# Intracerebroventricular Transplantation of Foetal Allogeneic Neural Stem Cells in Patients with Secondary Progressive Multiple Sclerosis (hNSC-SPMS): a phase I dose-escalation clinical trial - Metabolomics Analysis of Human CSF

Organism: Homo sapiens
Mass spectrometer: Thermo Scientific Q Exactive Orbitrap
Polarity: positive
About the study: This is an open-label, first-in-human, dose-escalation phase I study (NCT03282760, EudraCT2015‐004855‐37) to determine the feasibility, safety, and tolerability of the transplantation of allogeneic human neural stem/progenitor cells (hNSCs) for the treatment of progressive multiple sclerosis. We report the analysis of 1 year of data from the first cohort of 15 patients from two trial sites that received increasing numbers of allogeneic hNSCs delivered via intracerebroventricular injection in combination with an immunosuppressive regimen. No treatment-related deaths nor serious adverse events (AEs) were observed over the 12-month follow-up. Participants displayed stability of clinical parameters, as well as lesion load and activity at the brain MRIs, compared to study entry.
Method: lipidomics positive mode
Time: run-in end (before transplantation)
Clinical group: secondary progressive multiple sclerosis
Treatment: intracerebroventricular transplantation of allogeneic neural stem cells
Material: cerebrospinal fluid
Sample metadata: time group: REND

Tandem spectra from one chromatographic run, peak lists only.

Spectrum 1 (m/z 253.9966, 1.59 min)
strong (>30%): 70.083 112.054 169.052 191.937

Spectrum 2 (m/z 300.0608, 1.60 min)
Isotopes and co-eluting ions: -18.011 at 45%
strong (>30%): 300.062
medium (5-30%): 284.029 286.030
weak (<5%): 91.058 107.858 144.082 268.002 269.996 282.053

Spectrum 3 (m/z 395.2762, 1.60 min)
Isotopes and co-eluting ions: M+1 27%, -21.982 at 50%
strong (>30%): 395.277
medium (5-30%): 76.004 112.127 163.190 206.232 209.913 220.998 286.159 343.950 393.269

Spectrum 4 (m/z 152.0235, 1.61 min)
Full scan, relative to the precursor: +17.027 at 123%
strong (>30%): 56.357 60.183 88.630 91.456

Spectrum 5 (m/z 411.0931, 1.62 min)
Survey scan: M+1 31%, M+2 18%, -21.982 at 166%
strong (>30%): 411.094
weak (<5%): 59.769 77.548 126.795 157.796 209.887

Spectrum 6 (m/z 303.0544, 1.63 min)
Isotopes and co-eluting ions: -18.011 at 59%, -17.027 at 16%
strong (>30%): 193.166 261.030 281.221 303.057

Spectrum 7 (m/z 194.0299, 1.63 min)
strong (>30%): 163.142 170.054 171.014 171.031

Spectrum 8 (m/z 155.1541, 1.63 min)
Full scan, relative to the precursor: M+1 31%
strong (>30%): 155.155
medium (5-30%): 58.066 71.086

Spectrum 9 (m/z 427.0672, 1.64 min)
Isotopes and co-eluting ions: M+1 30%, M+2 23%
strong (>30%): 125.423 171.115 273.303

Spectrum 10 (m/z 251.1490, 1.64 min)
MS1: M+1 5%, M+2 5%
strong (>30%): 167.055
medium (5-30%): 149.045 209.102
weak (<5%): 169.035

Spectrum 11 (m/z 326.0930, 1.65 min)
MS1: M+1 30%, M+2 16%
strong (>30%): 261.030
medium (5-30%): 53.937 136.953 160.861 196.220 259.324 303.057

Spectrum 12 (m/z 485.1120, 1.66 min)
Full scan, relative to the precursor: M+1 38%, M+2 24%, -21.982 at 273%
strong (>30%): 485.113
weak (<5%): 88.935 119.854 280.352 337.748

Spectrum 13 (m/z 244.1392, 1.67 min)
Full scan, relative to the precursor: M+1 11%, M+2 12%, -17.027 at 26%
strong (>30%): 119.019 137.030 142.035 160.046 161.066 179.076
medium (5-30%): 101.009
weak (<5%): 124.025 161.040 179.039 184.082

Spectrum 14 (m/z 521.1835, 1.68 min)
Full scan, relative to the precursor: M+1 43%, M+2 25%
strong (>30%): 59.061
medium (5-30%): 56.679 71.202 77.048 100.834 142.764 174.163

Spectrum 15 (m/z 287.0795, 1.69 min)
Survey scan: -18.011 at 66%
strong (>30%): 227.022 227.041 229.002 247.011
medium (5-30%): 174.147 245.033

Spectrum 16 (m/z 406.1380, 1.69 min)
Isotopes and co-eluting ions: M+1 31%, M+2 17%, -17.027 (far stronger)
strong (>30%): 55.038 80.018 87.005 128.121

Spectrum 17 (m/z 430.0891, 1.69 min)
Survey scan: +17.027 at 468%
strong (>30%): 91.058 167.056 360.030
medium (5-30%): 98.070 115.934

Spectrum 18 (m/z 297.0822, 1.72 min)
strong (>30%): 283.030
medium (5-30%): 73.048 91.058 225.044 265.019 266.998 281.051 283.061
weak (<5%): 92.969 178.818 256.264

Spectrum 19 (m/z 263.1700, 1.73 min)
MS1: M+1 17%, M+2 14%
strong (>30%): 119.019 137.029 161.066 179.076
medium (5-30%): 101.009 104.993 161.042
weak (<5%): 71.005 105.890 149.163 183.890

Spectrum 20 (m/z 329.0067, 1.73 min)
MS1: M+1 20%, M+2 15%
strong (>30%): 104.993
medium (5-30%): 128.010 227.022 314.931

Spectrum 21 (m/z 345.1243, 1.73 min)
strong (>30%): 104.993 261.031
medium (5-30%): 55.941 62.996 80.108 289.890 323.060

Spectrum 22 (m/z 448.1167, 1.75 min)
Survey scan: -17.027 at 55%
strong (>30%): 91.058 362.026
medium (5-30%): 73.460 103.579 179.012

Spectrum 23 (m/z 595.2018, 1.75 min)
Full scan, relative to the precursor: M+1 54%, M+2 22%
strong (>30%): 59.061 70.038 128.166 135.995 246.255 283.831 401.799 510.957

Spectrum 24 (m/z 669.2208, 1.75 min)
strong (>30%): 59.061 62.044 99.907 581.491

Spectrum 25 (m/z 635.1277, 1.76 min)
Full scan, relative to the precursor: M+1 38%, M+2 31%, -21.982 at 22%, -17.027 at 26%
strong (>30%): 131.902 217.999 367.972 483.431 622.428

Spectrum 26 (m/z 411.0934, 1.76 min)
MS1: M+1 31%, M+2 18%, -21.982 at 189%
strong (>30%): 411.094
medium (5-30%): 70.432 80.488 99.466 99.473 159.264 366.042 368.484

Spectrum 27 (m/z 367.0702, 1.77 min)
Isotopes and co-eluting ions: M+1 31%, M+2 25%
strong (>30%): 52.630 86.590 89.368 92.156 94.318 109.512 130.758 162.118 264.462

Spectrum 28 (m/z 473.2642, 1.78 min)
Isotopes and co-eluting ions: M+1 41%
strong (>30%): 56.868 59.061 68.426 73.148 78.535 85.408 91.004 92.205 97.737 165.601 171.664 220.941

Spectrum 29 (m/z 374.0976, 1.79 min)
strong (>30%): 91.058 288.007
medium (5-30%): 73.048 92.057 92.062 93.055 137.966 234.206 271.977 286.010 287.008 306.018 324.264 358.068

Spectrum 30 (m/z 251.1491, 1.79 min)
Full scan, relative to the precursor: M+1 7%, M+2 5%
strong (>30%): 167.055
medium (5-30%): 149.045 209.103
weak (<5%): 63.998 135.081 169.035

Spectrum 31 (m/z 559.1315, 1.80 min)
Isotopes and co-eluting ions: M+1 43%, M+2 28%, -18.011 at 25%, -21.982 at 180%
strong (>30%): 559.131
medium (5-30%): 84.902 91.058 379.274 383.162

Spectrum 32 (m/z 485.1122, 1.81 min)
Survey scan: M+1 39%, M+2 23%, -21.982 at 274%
strong (>30%): 485.113
weak (<5%): 77.927 412.243

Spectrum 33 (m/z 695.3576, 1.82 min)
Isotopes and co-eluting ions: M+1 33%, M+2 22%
strong (>30%): 59.061 485.904 528.194 643.061

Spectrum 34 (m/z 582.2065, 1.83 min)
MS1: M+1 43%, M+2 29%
strong (>30%): 60.025 143.017 542.121 570.344

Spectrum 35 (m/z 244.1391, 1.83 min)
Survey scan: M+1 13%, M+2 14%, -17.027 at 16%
strong (>30%): 119.019 137.030 142.035 161.066 179.076
medium (5-30%): 101.009 160.045 228.041
weak (<5%): 161.043 179.053 184.083 203.112

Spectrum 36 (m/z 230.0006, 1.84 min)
strong (>30%): 63.727 78.636 89.611 99.806 115.829 162.282

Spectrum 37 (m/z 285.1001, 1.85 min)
strong (>30%): 225.043 225.062 227.041
medium (5-30%): 226.045 227.021 229.001 229.021 261.030
weak (<5%): 62.943 90.874

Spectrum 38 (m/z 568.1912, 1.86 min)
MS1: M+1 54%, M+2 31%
strong (>30%): 188.231 274.330 323.752 517.127

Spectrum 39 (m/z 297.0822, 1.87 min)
strong (>30%): 281.050 283.030
medium (5-30%): 73.048 91.058 225.043 266.998
weak (<5%): 80.878 84.059 265.017

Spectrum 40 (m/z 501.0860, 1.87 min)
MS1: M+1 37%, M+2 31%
strong (>30%): 51.081 52.159 69.234 70.363 92.161 102.926 179.736

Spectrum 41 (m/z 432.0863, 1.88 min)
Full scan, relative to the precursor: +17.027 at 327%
strong (>30%): 91.058 159.006 208.102 369.068

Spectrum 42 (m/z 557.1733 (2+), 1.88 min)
strong (>30%): 91.058 223.064 224.064 225.061 300.061 301.059 356.073 357.068 358.065
medium (5-30%): 73.048 92.057 93.055 226.062 227.040 285.009 286.009 288.009 302.062

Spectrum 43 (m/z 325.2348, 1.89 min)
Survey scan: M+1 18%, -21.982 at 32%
strong (>30%): 50.007 285.008 302.059 306.930

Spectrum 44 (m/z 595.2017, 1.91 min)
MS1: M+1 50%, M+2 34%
strong (>30%): 59.061
medium (5-30%): 86.097 104.129 126.894 358.933

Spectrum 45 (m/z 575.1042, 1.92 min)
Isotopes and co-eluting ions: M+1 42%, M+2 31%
strong (>30%): 51.017 70.071 208.259 378.004 440.915

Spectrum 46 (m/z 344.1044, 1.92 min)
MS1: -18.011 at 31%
strong (>30%): 302.061
medium (5-30%): 286.009 301.057 320.096

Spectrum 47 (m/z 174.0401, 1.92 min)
strong (>30%): 169.035
medium (5-30%): 54.283 62.965 63.130 72.940 83.398 92.844

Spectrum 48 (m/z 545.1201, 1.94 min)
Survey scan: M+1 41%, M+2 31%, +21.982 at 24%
strong (>30%): 83.070 99.110 143.950 299.066 469.071 476.216 485.101

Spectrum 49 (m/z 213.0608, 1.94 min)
strong (>30%): 62.723 63.630 67.614 86.705 90.752 106.608 162.580 171.014 171.031

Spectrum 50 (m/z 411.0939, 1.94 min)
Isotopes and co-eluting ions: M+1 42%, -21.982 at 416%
strong (>30%): 59.680 63.359 63.678 90.306 266.158

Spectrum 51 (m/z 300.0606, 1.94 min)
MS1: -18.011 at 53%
strong (>30%): 300.062
medium (5-30%): 284.030 286.029
weak (<5%): 58.894 249.293 282.052

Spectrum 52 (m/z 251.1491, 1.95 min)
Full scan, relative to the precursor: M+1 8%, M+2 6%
strong (>30%): 167.055
medium (5-30%): 149.045 209.102
weak (<5%): 135.081 169.035

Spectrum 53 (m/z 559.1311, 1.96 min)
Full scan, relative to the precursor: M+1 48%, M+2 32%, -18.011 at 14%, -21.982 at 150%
strong (>30%): 559.131
medium (5-30%): 85.061 89.010 113.049 181.991 444.661 501.407

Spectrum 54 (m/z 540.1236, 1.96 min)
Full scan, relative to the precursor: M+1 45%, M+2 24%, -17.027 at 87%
strong (>30%): 91.058 101.563 104.331 178.366 223.063 288.659 418.996
medium (5-30%): 66.848 67.799 68.669 79.126 92.831

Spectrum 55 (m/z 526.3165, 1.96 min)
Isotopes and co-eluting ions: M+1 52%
strong (>30%): 190.148 358.359 392.964 410.812

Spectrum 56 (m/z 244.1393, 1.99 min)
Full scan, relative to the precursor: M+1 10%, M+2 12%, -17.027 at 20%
strong (>30%): 119.019 137.030 142.035 160.045 161.066 179.076
medium (5-30%): 101.009 184.081
weak (<5%): 124.024 133.839 150.952 161.040 203.112 207.808 228.041

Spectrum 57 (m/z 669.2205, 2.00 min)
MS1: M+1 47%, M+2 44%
strong (>30%): 59.061 166.018 223.913 254.222 389.086 514.589 638.919

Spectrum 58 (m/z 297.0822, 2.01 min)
strong (>30%): 281.051 283.030
medium (5-30%): 73.048 91.058 225.043 265.023 266.999
weak (<5%): 112.055 154.003 166.963 284.822

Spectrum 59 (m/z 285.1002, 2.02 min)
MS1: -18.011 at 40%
strong (>30%): 225.043 225.062 227.040
medium (5-30%): 54.961 105.000 219.978 221.784 224.066 226.043 261.030

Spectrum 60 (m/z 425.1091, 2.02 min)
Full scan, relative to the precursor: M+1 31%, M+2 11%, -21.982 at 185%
strong (>30%): 65.943 71.979 74.944 98.920 102.869 156.181 184.199 190.793 210.034 425.107
